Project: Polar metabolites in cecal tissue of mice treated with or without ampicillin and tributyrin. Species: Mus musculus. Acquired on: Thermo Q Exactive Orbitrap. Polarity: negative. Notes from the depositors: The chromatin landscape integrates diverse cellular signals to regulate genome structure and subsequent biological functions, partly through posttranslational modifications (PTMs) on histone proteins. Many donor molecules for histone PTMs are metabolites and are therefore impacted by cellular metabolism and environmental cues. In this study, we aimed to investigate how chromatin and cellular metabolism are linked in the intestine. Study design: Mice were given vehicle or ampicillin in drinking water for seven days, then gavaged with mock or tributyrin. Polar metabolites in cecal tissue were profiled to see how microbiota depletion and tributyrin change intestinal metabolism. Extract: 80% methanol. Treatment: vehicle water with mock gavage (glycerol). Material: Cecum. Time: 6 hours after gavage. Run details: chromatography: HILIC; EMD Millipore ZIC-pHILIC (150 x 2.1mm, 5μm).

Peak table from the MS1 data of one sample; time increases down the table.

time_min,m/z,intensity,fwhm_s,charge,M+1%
21.44,112.937,1.0e5,6,-,-
21.44,73.002,7.7e4,14,-,-
21.44,133.014,7.4e4,111,-,-
21.50,103.040,1.5e5,52,-,-
21.57,107.036,5.4e4,10,-,-
21.60,73.001,7.9e4,14,-,-
21.70,114.933,2.2e5,20,-,-
21.70,202.907,4.7e4,24,-,-
21.93,73.001,7.6e4,36,-,-
21.96,126.031,1.9e5,20,-,-
21.96,121.030,9.7e4,119,-,-
22.16,112.052,1.9e5,68,-,-
22.26,117.929,1.3e5,99,-,-
22.30,103.999,9.8e4,64,-,-
22.46,106.041,1.5e5,12,-,-
22.46,127.015,6.6e4,18,-,-
22.46,107.036,4.9e4,18,-,-
22.49,78.959,1.8e5,56,-,-
22.63,238.892,5.2e4,24,-,-
22.69,73.002,6.1e4,10,-,-
22.73,127.015,6.5e4,18,-,-
22.86,101.025,1.6e5,131,1,6
22.96,88.041,9.7e4,179,-,-
22.96,123.902,5.5e4,101,-,-
23.09,112.052,1.7e5,6,-,-
23.12,73.001,7.1e4,28,-,-
23.19,112.052,1.8e5,10,-,-
23.19,127.015,7.2e4,93,-,-
23.32,103.999,7.9e4,16,-,-
23.52,106.041,1.3e5,12,-,-
23.52,103.999,8.2e4,133,-,-
23.59,121.030,9.2e4,195,-,-
23.62,73.002,7.3e4,18,-,-
23.72,112.052,1.6e5,12,-,-
23.82,98.025,1.0e5,167,-,-
23.82,73.002,6.9e4,16,-,-
23.82,107.036,4.7e4,8,-,-
23.98,73.002,6.3e4,8,-,-
24.08,112.052,1.7e5,20,-,-
24.12,147.030,4.6e4,229,-,-
